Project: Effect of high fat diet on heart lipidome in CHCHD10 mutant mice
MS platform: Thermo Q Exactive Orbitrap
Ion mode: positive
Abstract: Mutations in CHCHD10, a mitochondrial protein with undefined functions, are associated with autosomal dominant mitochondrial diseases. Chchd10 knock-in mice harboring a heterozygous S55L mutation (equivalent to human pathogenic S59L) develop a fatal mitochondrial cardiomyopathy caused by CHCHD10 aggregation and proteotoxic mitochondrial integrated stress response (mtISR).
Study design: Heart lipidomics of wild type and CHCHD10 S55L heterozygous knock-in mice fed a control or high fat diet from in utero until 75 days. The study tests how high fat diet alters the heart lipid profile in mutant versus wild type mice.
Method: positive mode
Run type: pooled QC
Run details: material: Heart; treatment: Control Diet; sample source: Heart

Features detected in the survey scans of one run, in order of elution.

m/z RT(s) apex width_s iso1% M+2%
916.6558 441 7.5e5 8 50 17
565.3666 441 6.4e5 8 - -
377.2657 441 4.4e5 7 21 -
438.3780 442 5.1e5 65 28 -
498.4144 444 2.4e6 7 33 -
354.3361 444 7.6e5 13 26 -
537.3326 444 5.5e5 5 - -
608.3916 445 1.5e6 12 49 -
423.4301 445 7.2e5 6 - -
515.3519 445 5.3e5 6 - -
872.6284 447 2.3e6 9 51 11
733.4361 447 1.7e6 5 - -
554.1751 447 1.3e6 9 - -
555.1759 447 8.5e5 7 - -
371.1001 447 8.4e5 8 - -
355.0690 447 5.8e5 8 - -
442.3880 447 5.1e5 10 - -
622.4074 448 1.7e6 15 - -
679.4754 448 1.0e6 14 - -
655.4386 448 6.8e5 14 - -
565.3282 450 6.5e5 14 - -
1085.6874 451 6.5e6 9 60 29
506.3592 451 5.1e6 10 28 -
1070.2149 451 4.8e6 7 22 -
808.0319 451 4.2e6 9 78 -
543.3412 451 2.8e6 9 55 -
1058.7199 451 1.8e6 7 108 -
1005.6844 451 1.5e6 7 - -
1076.1943 451 9.7e5 4 - -
814.5140 451 4.4e5 10 - -
482.3236 453 2.9e6 11 35 -
1074.1915 453 1.5e6 7 88 -
805.0246 453 1.4e6 9 81 -
1154.6914 453 7.7e5 13 45 -
552.3279 453 6.7e5 9 - -
524.6880 453 6.2e5 11 - -
828.6019 454 4.5e6 9 56 18
1073.7483 454 2.6e6 6 65 -
608.3231 454 1.3e6 14 - -
1027.6675 454 5.9e5 6 - -
561.8154 454 4.6e5 14 - -
733.4356 455 1.5e6 7 48 -
614.3397 455 1.4e6 17 - -
341.3040 455 7.0e5 14 - -
374.3617 455 5.3e5 17 - -
572.3671 457 1.7e6 7 35 -
666.3087 457 6.1e5 8 30 -
487.2776 457 5.9e5 4 - -
584.4726 457 5.2e5 6 - -
649.3632 458 1.5e6 11 37 -
631.3286 458 1.1e6 11 - -
678.4690 458 6.1e5 11 - -
687.2778 458 4.4e5 7 - -
714.5342 460 1.2e6 8 35 -
830.5516 460 6.5e5 29 - -
784.5760 461 7.8e6 10 45 12
427.2812 461 5.4e5 8 32 -
443.2546 461 4.9e5 8 28 -
300.2890 462 1.9e6 8 18 -
452.3122 462 6.9e5 10 28 -
376.3176 465 2.3e6 13 24 -
392.2917 465 8.3e5 13 - -
354.3357 466 6.6e6 14 24 3
694.4633 466 9.5e5 10 39 -
636.4223 466 7.1e5 10 38 -
398.3727 466 4.9e5 13 - -
540.4453 466 4.4e5 11 39 -
1027.6670 468 2.2e6 10 55 20
670.5085 468 1.6e6 9 34 -
650.4377 468 1.2e6 8 40 -
854.5514 468 1.0e6 17 56 -
510.3545 468 1.0e6 8 36 -
395.3625 468 6.9e5 11 23 -
380.3512 468 6.1e5 7 20 -
814.5562 468 5.2e5 18 56 -
940.1937 468 4.8e5 7 - -
464.3125 469 6.3e6 9 23 4
1005.6853 469 4.8e6 9 52 20
341.3041 469 4.6e6 10 23 -
1007.6022 469 2.1e6 13 - -
1001.5893 469 1.8e6 10 47 23
838.5568 469 1.2e6 19 63 -
856.5663 469 1.0e6 14 36 -
986.1217 469 8.7e5 9 29 -
319.2986 469 8.3e5 14 29 -
566.2749 469 7.1e5 11 32 -
836.5409 469 6.7e5 17 58 -
310.3090 469 6.4e5 9 - -
898.5779 469 5.0e5 18 51 -
1019.5570 469 4.9e5 10 64 53
728.4843 469 4.4e5 9 44 -
529.3982 469 4.3e5 13 25 -
520.2792 471 7.9e6 11 25 8
336.3251 471 3.3e6 14 26 -
508.3753 471 6.5e5 10 - -
583.4430 471 5.4e5 9 45 -
576.4002 471 4.8e5 10 - -
691.3891 472 4.8e5 10 32 -
676.4524 472 4.4e5 8 38 -
989.6538 472 4.3e5 7 49 -
566.3804 474 1.3e6 10 26 -
1008.6053 474 1.0e6 13 - -
1023.5705 474 6.3e5 13 67 30
998.6959 474 5.2e5 9 48 17
526.2868 475 2.5e6 18 29 5
508.3388 475 1.9e6 10 29 -
542.2605 475 5.7e5 17 29 -
1029.5855 475 4.9e5 9 60 -
326.3045 476 3.1e6 11 24 -
496.4198 476 5.6e5 11 27 -
828.5364 476 5.1e5 9 49 -
860.5394 476 4.4e5 19 55 -
530.3201 476 4.2e5 9 - -
626.4824 478 1.6e6 9 33 6
862.5567 478 6.8e5 17 53 -
560.3674 478 6.0e5 9 39 -
373.2106 479 1.1e6 9 28 -
367.1938 479 5.5e5 9 23 -
664.4531 479 5.1e5 11 41 -
389.1845 479 4.3e5 9 29 -
385.1664 479 4.2e5 8 - -
538.3859 481 3.2e6 12 29 7
435.1811 481 4.9e5 9 26 -
954.6708 482 6.6e5 9 55 20
508.3758 486 5.0e6 9 30 5
625.3640 486 1.0e6 12 35 8
530.3572 486 4.5e5 10 35 -
673.3614 487 7.1e5 11 39 9
651.3796 488 2.3e6 11 37 8
582.4570 488 9.6e5 7 36 -
728.5512 488 5.9e5 7 40 -
480.4043 488 5.1e5 15 36 -
455.3920 488 4.3e5 12 15 -
454.3884 489 1.4e6 15 - -
910.6451 491 8.7e5 8 54 19
537.3328 496 1.2e6 9 30 -
684.5247 496 8.4e5 9 43 10
515.3511 496 6.3e5 9 33 -
385.2875 496 4.5e5 9 - -
282.2786 499 1.1e6 11 21 -
560.3678 500 1.3e6 12 30 -
431.3836 500 1.0e6 10 30 -
866.6190 500 8.7e5 9 57 21
510.3912 502 3.8e6 11 31 6
678.4693 502 1.5e6 13 40 7
270.2421 502 1.1e6 9 19 -
339.2888 502 4.3e5 11 20 -
408.3076 503 4.9e6 9 24 4
424.2815 503 2.0e6 9 25 8
430.3631 503 1.1e6 8 24 -
271.2261 503 6.5e5 9 17 -
362.3021 503 5.7e5 8 22 -
266.1720 503 4.7e5 10 - -
406.2920 503 4.4e5 10 36 -
563.3480 505 3.0e6 9 31 5
541.3661 505 2.3e6 9 30 3
411.3030 505 1.3e6 9 26 -
411.1810 505 6.0e5 10 23 -
579.3219 505 5.6e5 9 27 -
361.1664 505 5.3e5 10 22 41
418.2154 505 4.7e5 9 24 -
907.3477 506 5.1e6 9 56 18
986.4865 506 4.5e6 9 65 22
972.4711 506 2.4e6 9 73 24
923.3217 506 1.8e6 10 61 24
930.4243 506 1.4e6 12 61 22
640.4983 506 1.0e6 10 37 -
958.4554 506 6.7e5 9 72 24
929.4046 506 5.5e5 10 - -
812.5407 506 5.2e5 12 46 -
790.5577 508 1.9e6 11 55 15
846.5628 508 1.7e6 9 53 17
386.3250 509 1.0e6 9 20 -
569.4014 509 8.1e5 7 33 -
822.5934 511 7.2e5 10 55 17
494.4043 511 4.9e5 9 25 -
757.6471 511 4.5e5 6 50 -
456.4041 512 8.4e6 10 29 4
482.4197 512 7.4e6 9 33 6
488.3104 512 4.6e6 9 25 4
510.2926 512 1.4e6 10 25 -
931.6497 512 5.3e5 8 55 -
504.2844 512 5.0e5 9 24 -
492.3444 517 6.6e5 9 30 -
256.2267 517 4.5e5 8 17 -
596.4728 517 7.7e5 8 34 7
520.4207 520 7.3e6 9 32 6
503.3938 520 4.4e5 9 34 -
496.3394 521 1.5e6 13 27 5
778.5668 523 4.3e5 10 45 11
326.3777 524 1.3e6 12 25 -
771.6448 527 1.0e6 9 56 11
431.3838 527 8.2e5 14 26 -
882.5840 527 7.4e5 13 57 29
468.3450 527 6.7e5 9 23 -
836.5420 527 6.5e5 13 50 -
287.2212 527 6.1e5 11 18 -
637.4675 527 4.6e5 11 77 -
424.2817 528 4.9e6 9 22 6
312.3620 528 2.8e6 10 23 2
362.3024 528 2.2e6 9 21 -
793.6265 528 2.2e6 6 51 14
790.5583 528 2.0e6 13 49 13
430.3634 528 1.8e6 11 24 4
270.2423 528 1.7e6 11 21 -
266.1722 528 1.6e6 9 12 -
822.5626 528 1.4e6 10 57 16
271.2263 528 1.2e6 9 17 -
628.1941 528 9.3e5 11 54 38
250.1773 528 6.5e5 9 17 -
337.1667 528 5.7e5 12 17 38
394.2161 528 5.5e5 12 23 -
812.5408 528 5.4e5 13 46 -
334.3076 528 4.4e5 7 19 -
523.3600 530 1.7e6 9 - -
518.4047 530 7.5e5 10 33 -
552.4463 530 5.5e5 10 36 -
814.5580 531 8.8e5 13 55 -
549.3758 531 5.7e5 16 - -
476.3941 533 2.9e6 9 28 5
539.3492 533 1.7e6 8 29 -
552.4019 533 1.6e6 13 31 6
517.3667 533 1.3e6 9 26 3
459.3674 533 1.0e6 9 30 -
387.3033 533 8.4e5 9 26 -
816.5734 533 7.3e5 17 45 27
481.3495 533 7.2e5 9 33 -
309.2783 533 6.4e5 9 19 -
968.2268 533 5.9e5 8 41 -
838.5579 534 1.8e6 18 53 -
788.5431 534 6.3e5 16 46 -
615.4546 534 4.5e5 10 68 -
298.3464 536 2.2e6 11 22 2
846.5625 537 1.1e6 33 54 -
995.5011 537 4.9e5 10 58 -
544.4195 537 4.6e5 14 35 -
973.5192 538 7.7e5 11 52 17
413.3191 540 1.7e6 9 25 4
565.3644 540 3.2e6 8 34 5
543.3823 540 3.1e6 9 35 -
581.3381 540 7.5e5 8 35 12
786.5941 544 7.0e5 10 49 12
844.5471 546 4.4e5 15 - -
355.3314 546 7.4e5 9 24 -
432.3679 548 1.0e6 8 26 -
334.3099 548 6.3e5 8 22 -
309.2784 549 8.9e5 8 21 -
574.3837 552 1.1e6 9 35 -
552.4020 553 9.5e6 9 32 6
578.4175 553 9.6e5 9 36 -
788.5430 553 4.6e5 10 48 -
337.2732 553 4.5e5 10 - -
925.5193 555 1.9e6 10 51 16
947.5010 555 1.1e6 10 51 21
742.5667 555 1.1e6 9 42 11
569.3982 559 5.2e5 8 36 7
552.3094 560 4.4e5 9 34 -
511.2827 561 4.6e5 9 29 -
470.4201 564 4.3e5 9 32 -
393.2972 564 5.5e5 11 - -
698.5406 567 1.5e6 9 40 9
970.4861 572 4.3e5 10 - -
942.5456 572 9.0e5 9 50 16
925.5190 573 4.1e6 9 51 15
907.5086 573 7.5e5 9 - -
947.5006 573 2.5e6 9 50 15
969.4827 573 8.5e5 9 - -
337.2731 573 6.8e5 9 24 -
328.3205 574 2.6e6 8 23 3
342.3726 576 1.7e6 14 25 -
368.4247 576 1.4e6 14 - -
510.3553 577 4.5e5 9 30 6
654.5147 579 1.6e6 9 41 -
679.4109 587 4.5e5 12 42 11
907.5083 590 1.6e6 10 49 -
653.3950 590 4.4e5 11 38 9
925.5187 591 5.4e6 9 53 15
969.4824 591 1.2e6 11 49 16
963.4698 591 5.4e5 10 52 22
947.5003 591 3.4e6 10 49 16
942.5453 591 1.1e6 10 51 16
820.5471 591 4.6e5 13 60 -
610.4879 593 1.5e6 8 36 8
528.4253 595 4.4e5 12 - -
284.2943 607 4.2e5 10 20 -
566.4621 609 1.1e6 9 34 7
818.5890 610 9.0e5 9 - -
543.3820 610 4.5e5 7 31 7
822.5623 611 6.3e6 21 52 17
310.3098 611 2.1e6 8 23 3
569.3976 611 7.0e5 9 36 -
840.5719 611 5.4e5 29 51 -
814.5581 611 5.2e5 12 51 -
591.3793 612 6.3e5 10 35 -
564.4382 612 5.2e5 9 - -
820.5470 616 3.1e6 12 49 -
538.4224 616 1.1e6 10 36 7
838.5579 616 8.3e5 19 57 -
996.2575 617 5.8e5 8 - -
866.5886 617 1.3e6 22 53 20
848.5780 617 1.1e6 22 52 -
510.4511 620 1.9e6 11 34 6
774.5629 624 4.0e6 11 48 14
484.4353 624 1.9e6 10 32 6
800.5781 624 1.8e6 24 50 15
796.5453 624 1.4e6 9 44 -
844.5446 624 9.7e5 13 57 -
522.4359 624 7.9e5 9 31 6
756.5518 624 5.7e5 9 42 -
702.2125 624 4.3e5 13 65 50
846.5620 625 1.0e6 14 57 -
381.2968 625 5.5e5 10 - -
864.5728 627 4.5e5 27 - -
516.3418 630 6.6e5 9 29 -
494.3598 632 2.2e6 10 30 5
818.5888 632 1.1e6 14 51 -
927.5343 632 6.3e5 13 - -
672.5040 632 6.2e5 12 43 -
336.3254 634 3.4e6 9 23 3
319.2990 635 6.2e5 9 23 -
798.5627 638 2.4e6 11 47 -
772.5474 638 9.7e5 15 46 -
284.2942 640 6.6e5 10 21 -
850.5937 640 7.1e5 11 56 17
889.4975 641 4.9e5 9 56 17
354.4087 643 3.1e6 14 26 3
884.5420 643 8.9e5 9 59 21
796.5466 643 7.6e5 12 51 -
973.5181 643 4.3e5 10 54 21
413.2653 643 7.5e5 10 - -
391.2834 643 2.5e6 17 27 -
774.5628 645 1.3e6 11 47 -
340.3931 648 7.3e6 12 24 -
806.5679 651 5.6e5 12 52 -
927.5343 653 7.3e5 13 51 -
949.5159 655 4.5e5 13 54 17
567.3795 655 9.4e5 10 31 5
545.3977 655 7.1e5 9 38 6
326.3775 657 6.1e6 11 23 3
593.3949 657 1.9e6 9 35 6
571.4132 657 1.5e6 9 35 6
441.3501 657 6.7e5 9 30 4
820.5472 663 4.2e5 13 52 -
776.5787 664 4.9e5 11 - -
860.5424 668 4.7e5 10 - -
606.4487 671 5.8e5 11 - -
772.5477 671 5.2e5 18 48 -
580.4330 677 1.8e6 10 34 -
473.3174 679 1.3e6 9 32 6
624.4463 679 7.7e5 9 40 -
798.5630 679 8.7e5 22 49 -
411.3437 687 6.9e5 9 25 4
498.4509 688 5.0e5 10 34 7
841.4975 688 5.0e5 9 49 16
942.5452 690 8.7e5 10 50 -
836.5421 690 8.7e5 11 51 -
925.5185 690 3.1e6 11 - -
599.5025 690 4.8e5 11 - -
926.5220 691 1.5e6 11 32 -
969.4824 691 5.7e5 11 - -
947.5002 691 1.6e6 10 49 -
370.4037 715 4.2e6 17 25 -
798.5626 719 6.1e5 20 - -
886.5576 719 7.0e5 10 - -
856.5104 720 3.3e6 10 53 18
878.4923 720 9.2e5 10 55 19
776.5783 720 6.4e5 17 48 -
606.4751 723 1.2e6 10 35 6
851.5974 729 9.8e5 13 - -
850.5939 730 1.8e6 13 - -
882.5264 731 5.6e5 11 52 18
852.5524 734 8.7e5 13 59 -
774.5631 734 4.3e5 22 48 -
802.5362 735 9.9e5 26 51 -
848.5782 738 1.0e6 13 51 -
788.5432 739 5.2e5 11 57 -
793.4975 739 4.5e5 11 52 -
337.2730 740 4.7e5 11 24 -
802.5931 749 9.9e5 11 43 -
355.3668 751 4.3e5 10 33 -
321.3142 752 6.9e6 9 21 3
303.3038 752 1.1e6 10 - -
360.3223 752 1.1e6 8 25 -
282.2783 752 4.4e5 14 - -
649.6586 752 8.1e5 9 66 -
312.3250 753 8.4e5 11 - -
547.5183 754 5.2e5 12 - -
854.4913 755 1.8e6 11 48 -
832.5095 756 5.7e6 11 55 16
876.4732 756 5.9e5 12 55 -
513.4694 756 6.6e5 13 21 -
512.4661 758 1.8e6 13 - -
866.5068 762 5.2e5 17 61 23
752.5201 762 4.3e5 22 46 -
850.5332 762 3.2e6 16 54 18
419.3143 763 1.1e6 45 - -
808.5828 764 5.7e5 11 57 -
826.5932 765 4.1e6 9 49 -
612.1614 765 6.8e5 14 47 35
883.5302 765 5.2e5 11 67 -
